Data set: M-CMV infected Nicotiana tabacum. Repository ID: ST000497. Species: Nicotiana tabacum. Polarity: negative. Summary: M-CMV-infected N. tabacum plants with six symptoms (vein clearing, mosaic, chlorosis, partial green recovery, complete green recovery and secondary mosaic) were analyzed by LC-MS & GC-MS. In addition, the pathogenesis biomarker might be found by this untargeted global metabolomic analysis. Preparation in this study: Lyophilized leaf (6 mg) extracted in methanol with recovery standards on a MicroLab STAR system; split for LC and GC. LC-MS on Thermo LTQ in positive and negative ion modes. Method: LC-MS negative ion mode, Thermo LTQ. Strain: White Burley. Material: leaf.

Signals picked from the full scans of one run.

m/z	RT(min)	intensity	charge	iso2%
428.5	2.40	5.9e2	-	-
359.1	2.41	2.2e3	1	-
321.1	2.41	8.2e2	-	-
335.1	2.41	7.3e2	-	-
524.2	2.42	6.7e2	1	-
441.2	2.43	1.8e3	1	-
486.3	2.44	1.9e3	-	-
563.2	2.45	8.0e2	1	-
132.2	2.45	2.2e3	-	-
238.9	2.45	2.0e3	-	-
363.3	2.45	8.0e2	-	-
409.1	2.45	6.5e2	-	-
195.0	2.46	3.6e3	-	-
507.2	2.46	8.0e2	-	-
263.2	2.46	7.4e2	-	-
509.2	2.46	7.3e2	-	-
298.2	2.46	7.1e2	-	-
514.4	2.47	1.4e3	-	-
306.2	2.47	8.4e2	-	-
533.0	2.47	7.1e2	1	-
515.0	2.48	3.0e3	1	-
284.2	2.48	2.0e3	-	-
327.2	2.48	7.1e2	-	-
465.3	2.49	8.9e2	1	-
529.2	2.49	7.3e2	-	-
431.2	2.49	7.1e2	-	-
453.3	2.49	6.5e2	-	-
518.2	2.49	6.2e2	-	-
433.0	2.50	1.7e3	-	-
96.3	2.50	1.6e3	-	-
435.0	2.50	1.3e3	1	-
391.2	2.50	1.1e3	1	-
527.2	2.50	1.1e3	-	-
414.1	2.50	6.7e2	-	-
528.2	2.50	6.6e2	-	-
725.3	2.50	6.1e2	1	-
417.3	2.50	2.3e3	1	-
254.5	2.50	2.0e3	-	-
373.1	2.50	1.4e3	-	-
586.4	2.50	1.4e3	1	-
416.4	2.50	1.2e3	-	-
236.3	2.50	1.1e3	-	-
521.2	2.52	3.1e3	1	-
191.0	2.53	3.1e3	-	-
356.2	2.53	1.1e3	-	-
322.2	2.53	9.0e2	-	-
423.2	2.53	8.5e2	-	-
395.2	2.53	6.2e2	-	-
344.3	2.55	3.1e3	1	14
245.1	2.55	1.1e3	-	-
367.2	2.55	2.2e3	1	27
432.4	2.55	6.2e2	-	-
433.3	2.56	1.9e3	-	-
397.2	2.56	1.7e3	1	-
361.3	2.56	1.1e3	-	-
125.1	2.57	3.7e3	-	-
365.2	2.57	2.5e3	-	-
714.3	2.57	1.9e3	1	-
357.2	2.58	1.4e3	-	-
475.4	2.58	9.1e2	-	-
713.4	2.58	8.0e2	-	-
570.4	2.58	6.7e2	-	-
244.1	2.58	6.3e2	-	-
358.4	2.58	6.2e2	-	-
499.2	2.59	1.7e3	1	-
382.3	2.59	1.7e3	-	-
403.2	2.60	1.4e3	1	-
214.1	2.62	2.3e3	-	-
190.3	2.62	1.1e3	-	-
459.3	2.62	6.1e2	-	-
464.2	2.63	8.0e2	-	-
263.2	2.63	7.1e2	-	-
342.2	2.64	4.4e3	1	-
351.1	2.64	2.6e3	1	22
257.2	2.64	1.5e3	-	-
523.4	2.64	1.1e3	-	-
518.2	2.64	8.1e2	1	-
516.7	2.64	6.0e2	-	-
354.8	2.65	2.4e3	-	-
311.1	2.65	1.3e3	-	-
859.4	2.65	9.2e2	-	-
375.1	2.65	6.0e2	-	-
401.3	2.65	1.5e3	1	-
154.1	2.65	1.1e3	-	-
312.5	2.65	6.6e2	-	-
368.2	2.65	6.6e2	-	-
258.2	2.65	6.0e2	-	-
111.2	2.66	2.6e3	-	-
597.3	2.66	8.2e2	-	-
365.2	2.67	4.1e3	1	-
590.2	2.67	3.3e3	1	14
380.4	2.67	6.3e2	-	-
127.0	2.68	3.7e3	-	-
341.1	2.68	8.9e2	-	-
191.0	2.69	4.0e3	-	-
431.2	2.69	2.9e3	1	-
318.6	2.69	2.3e3	-	-
324.1	2.69	1.9e3	1	-
275.1	2.69	1.9e3	1	-
407.1	2.69	1.1e3	1	-
313.0	2.69	6.5e2	-	-
314.4	2.69	6.3e2	-	-
465.2	2.70	2.3e3	1	-
517.0	2.70	1.5e3	-	-
437.2	2.70	1.3e3	1	-
385.1	2.70	6.4e2	-	-
235.1	2.70	1.7e3	-	-
236.6	2.70	1.6e3	-	-
619.1	2.70	1.2e3	1	-
310.2	2.70	8.8e2	-	-
415.1	2.71	2.4e3	1	-
305.1	2.71	1.4e3	1	-
271.1	2.71	1.3e3	-	-
458.4	2.71	8.7e2	-	-
261.2	2.72	2.7e3	-	-
345.2	2.73	9.8e2	-	-
317.4	2.73	7.7e2	-	-
316.3	2.73	6.9e2	-	-
937.2	2.73	6.0e2	-	-
417.3	2.74	1.3e3	-	-
206.4	2.74	9.2e2	-	-
761.2	2.74	6.2e2	1	-
175.1	2.75	4.0e3	-	-
320.1	2.75	2.6e3	-	-
367.2	2.75	1.8e3	-	-
321.1	2.75	1.2e3	1	-
489.2	2.75	9.2e2	-	-
359.1	2.75	9.1e2	-	-
755.3	2.75	5.9e2	-	-
350.3	2.75	1.0e3	-	-
769.4	2.75	9.5e2	-	-
535.4	2.75	8.5e2	1	-
351.1	2.76	1.8e3	-	-
470.9	2.76	8.3e2	-	-
242.2	2.76	7.4e2	-	-
486.4	2.76	6.9e2	-	-
501.0	2.77	4.5e3	-	-
683.1	2.77	4.1e3	1	14
224.2	2.77	3.0e3	-	-
347.2	2.77	1.3e3	-	-
428.4	2.77	6.5e2	-	-
705.3	2.77	6.0e2	-	-
303.2	2.78	1.4e3	-	-
670.1	2.78	1.4e3	-	-
533.3	2.78	7.0e2	-	-
500.4	2.78	6.7e2	-	-
406.3	2.78	6.2e2	-	-
493.1	2.78	6.2e2	-	-
441.0	2.79	3.9e3	1	-
494.3	2.79	1.8e3	1	24
749.3	2.79	1.5e3	1	-
394.5	2.79	1.3e3	-	-
388.3	2.79	9.7e2	-	-
511.1	2.79	9.1e2	1	-
670.4	2.79	8.8e2	1	-
220.3	2.79	6.6e2	-	-
728.5	2.79	6.4e2	-	-
546.4	2.79	6.3e2	-	-
532.2	2.79	5.8e2	-	-
395.1	2.80	5.2e3	1	-
549.1	2.80	3.1e3	1	-
510.3	2.80	1.5e3	-	-
425.2	2.80	8.1e2	-	-
458.3	2.80	6.7e2	-	-
503.0	2.80	6.0e2	-	-
460.4	2.81	6.8e2	-	-
697.1	2.81	5.2e3	1	10
236.6	2.81	1.5e3	-	-
593.3	2.81	1.1e3	-	-
362.1	2.81	8.3e2	-	-
751.3	2.81	6.8e2	-	-
429.1	2.81	6.8e2	-	-
329.1	2.82	2.9e3	1	-
293.2	2.82	1.6e3	-	-
515.0	2.82	1.3e3	-	-
189.1	2.82	8.9e2	-	-
202.3	2.82	8.0e2	-	-
315.0	2.82	7.2e2	-	-
111.3	2.83	3.1e3	-	-
217.1	2.83	8.2e2	-	-
453.3	2.84	2.1e3	1	-
536.9	2.84	2.0e3	-	-
639.3	2.84	1.4e3	1	-
265.1	2.84	6.5e2	-	-
164.1	2.85	5.5e3	-	-
389.3	2.85	1.2e3	1	-
303.2	2.86	4.1e3	1	-
263.1	2.86	1.8e3	-	-
248.2	2.86	5.9e2	-	-
146.0	2.86	3.5e3	-	-
473.1	2.86	2.1e3	-	-
471.3	2.86	1.7e3	1	-
479.3	2.86	1.7e3	1	-
144.2	2.86	1.6e3	-	-
247.2	2.86	1.4e3	-	-
457.2	2.86	1.1e3	-	-
498.2	2.86	7.3e2	-	-
701.3	2.86	7.2e2	-	-
326.2	2.86	6.2e2	-	-
373.2	2.87	1.3e3	-	-
670.2	2.87	1.0e3	1	-
295.2	2.87	1.0e3	-	-
499.4	2.87	7.4e2	-	-
514.3	2.87	6.4e2	-	-
521.4	2.87	6.4e2	-	-
413.0	2.88	1.8e3	1	-
305.2	2.88	1.3e3	-	-
333.9	2.88	1.1e3	1	-
469.3	2.88	7.9e2	-	-
405.2	2.89	1.1e3	-	-
430.4	2.89	7.5e2	-	-
372.1	2.89	6.2e2	-	-
431.0	2.90	1.8e3	-	-
299.1	2.90	1.7e3	-	-
388.2	2.90	1.1e3	-	-
477.3	2.90	8.6e2	-	-
320.4	2.91	7.4e2	-	-
641.4	2.91	2.4e3	1	-
342.5	2.91	1.5e3	-	-
708.4	2.91	9.7e2	-	-
563.2	2.91	8.3e2	-	-
387.3	2.92	4.2e3	-	-
379.2	2.92	3.0e3	-	-
305.2	2.92	2.9e3	1	-
493.4	2.92	2.4e3	-	-
494.5	2.92	1.7e3	1	-
506.2	2.92	1.4e3	1	-
415.3	2.92	1.3e3	-	-
482.2	2.92	1.2e3	-	-
343.4	2.92	1.2e3	-	-
714.3	2.92	1.2e3	-	-
580.2	2.92	9.8e2	-	-
257.2	2.92	9.6e2	-	-
510.2	2.92	9.4e2	-	-
258.4	2.92	8.9e2	-	-
462.3	2.92	8.8e2	-	-
668.2	2.92	7.2e2	-	-
383.4	2.92	6.7e2	-	-
236.0	2.93	4.9e3	-	-
363.3	2.93	4.8e3	1	15
578.2	2.93	1.9e3	-	-
261.0	2.93	1.6e3	1	-
380.2	2.93	1.3e3	-	-
285.1	2.93	1.3e3	-	-
505.3	2.93	1.3e3	-	-
233.2	2.93	1.3e3	-	-
359.3	2.93	1.2e3	-	-
498.5	2.93	1.0e3	-	-
296.1	2.93	9.9e2	-	-
569.0	2.93	8.0e2	-	-
382.4	2.93	8.0e2	-	-
503.4	2.93	7.7e2	-	-
543.5	2.93	7.1e2	-	-
820.1	2.93	5.6e3	-	-
636.2	2.93	5.5e3	1	-
245.9	2.93	4.4e3	-	-
536.0	2.93	3.9e3	-	-
439.2	2.93	3.0e3	-	-
843.1	2.93	2.9e3	1	-
216.2	2.93	2.9e3	-	-
841.1	2.93	2.7e3	1	-
607.4	2.93	2.5e3	-	-
422.2	2.93	2.4e3	-	-
243.2	2.93	2.2e3	-	-
300.2	2.93	2.0e3	-	-
640.1	2.93	2.0e3	-	-
639.4	2.93	2.0e3	-	-
447.2	2.93	1.8e3	-	-
638.2	2.93	1.7e3	-	-
453.2	2.93	1.6e3	-	-
464.2	2.93	1.5e3	-	-
857.0	2.93	1.5e3	1	-
570.1	2.93	1.4e3	-	-
451.1	2.93	1.3e3	-	-
386.2	2.93	1.2e3	-	-
384.2	2.93	1.0e3	-	-
658.0	2.93	9.3e2	-	-
845.0	2.93	9.1e2	-	-
541.3	2.93	8.5e2	-	-
485.0	2.93	7.8e2	-	-
473.5	2.93	5.9e2	-	-
433.3	2.94	3.6e3	1	-
632.2	2.94	3.5e3	-	-
378.1	2.94	2.9e3	-	-
385.2	2.94	2.1e3	-	-
839.1	2.94	1.9e3	-	-
347.3	2.94	1.9e3	1	-
286.2	2.94	1.7e3	-	-
859.1	2.94	1.4e3	1	-
160.2	2.94	1.4e3	-	-
471.2	2.94	1.2e3	-	-
484.3	2.94	1.2e3	-	-
496.4	2.94	1.1e3	-	-
545.9	2.94	1.0e3	-	-
374.0	2.94	1.0e3	-	-
531.4	2.94	9.0e2	-	-
693.2	2.94	8.7e2	-	-
298.1	2.94	7.6e2	-	-
407.2	2.94	6.8e2	-	-
538.3	2.94	6.2e2	-	-
238.1	2.94	6.1e2	-	-
383.1	2.94	6.1e2	-	-
467.3	2.95	4.9e3	-	-
284.2	2.95	3.5e3	-	-
215.2	2.95	1.9e3	-	-
566.2	2.95	1.1e3	-	-
272.1	2.95	1.0e3	-	-
513.5	2.95	6.8e2	-	-
327.0	2.95	6.1e2	-	-
322.2	2.95	5.9e2	-	-
316.1	2.96	1.4e3	-	-
377.4	2.96	1.0e3	-	-
837.2	2.96	8.6e2	-	-
307.2	2.96	7.1e2	-	-
724.3	2.97	9.8e2	1	-
414.3	2.97	4.3e3	1	-
593.3	2.97	2.9e3	1	-
427.2	2.97	7.5e2	1	-
132.2	2.98	2.7e3	-	-
479.3	2.98	1.5e3	-	-
482.2	2.98	1.5e3	-	-
659.3	2.98	1.1e3	1	-
206.4	2.98	1.1e3	-	-
250.2	3.00	2.3e3	-	-
366.2	3.00	1.2e3	-	-
726.5	3.00	6.5e2	-	-
441.2	3.00	6.2e2	-	-
331.1	3.01	4.8e3	1	-
251.0	3.01	1.2e3	-	-
220.2	3.01	9.0e2	-	-
534.3	3.01	7.8e2	-	-
280.5	3.01	6.5e2	-	-
449.2	3.02	5.6e3	1	-
887.5	3.02	1.2e3	1	-
533.1	3.02	7.2e2	-	-
224.2	3.02	2.2e3	-	-
718.3	3.02	1.1e3	-	-
715.4	3.02	9.0e2	-	-
448.4	3.02	8.3e2	-	-
365.2	3.02	6.8e2	-	-
477.3	3.03	3.0e3	1	-
341.1	3.03	1.4e3	-	-
311.2	3.03	1.2e3	-	-
397.2	3.03	9.3e2	-	-
411.1	3.03	9.2e2	-	-
177.1	3.04	3.1e3	-	-
189.0	3.04	3.0e3	-	-
191.0	3.04	2.5e3	-	-
190.2	3.04	1.1e3	-	-
413.2	3.04	1.0e3	-	-
192.2	3.04	7.1e2	-	-
370.2	3.04	6.6e2	-	-
431.2	3.04	6.4e2	-	-
381.3	3.04	6.1e2	-	-
357.2	3.05	2.5e3	1	-
781.4	3.06	9.5e2	1	-
822.3	3.06	8.8e2	1	-
836.5	3.06	8.1e2	-	-
485.3	3.07	3.2e3	1	-
643.2	3.07	1.8e3	-	-
697.3	3.07	1.7e3	-	-
467.2	3.07	1.1e3	-	-
248.2	3.07	6.3e2	-	-
350.2	3.07	2.0e3	1	17
684.4	3.07	1.5e3	-	-
317.4	3.07	1.2e3	-	-
615.3	3.07	1.1e3	1	-
551.3	3.07	9.3e2	-	-
552.4	3.07	6.2e2	-	-
293.1	3.07	6.0e2	-	-
670.3	3.08	2.1e3	1	-
421.2	3.08	2.1e3	-	-
708.2	3.08	1.8e3	-	-
448.2	3.08	1.5e3	-	-
403.3	3.08	1.2e3	-	-
362.1	3.08	1.0e3	-	-
259.1	3.08	9.6e2	-	-
780.4	3.08	8.7e2	-	-
786.2	3.08	7.1e2	1	-
667.4	3.08	6.4e2	-	-
732.4	3.08	6.2e2	-	-
445.2	3.09	3.8e3	1	-
725.4	3.09	1.5e3	-	-
160.3	3.09	1.4e3	-	-
343.2	3.09	1.4e3	-	-
724.3	3.09	1.2e3	-	-
273.0	3.09	6.9e2	-	-
392.4	3.09	6.8e2	-	-
341.2	3.10	3.8e3	-	-
415.3	3.10	1.9e3	-	-
155.1	3.10	1.3e3	-	-
730.3	3.10	7.7e2	1	-
679.2	3.10	7.4e2	-	-
739.4	3.10	6.4e2	1	-
549.4	3.10	6.2e2	-	-
239.1	3.11	1.0e3	-	-
548.3	3.11	7.8e2	-	-
645.2	3.11	6.8e2	1	-
479.3	3.12	4.4e3	1	-
435.2	3.12	1.5e3	1	-
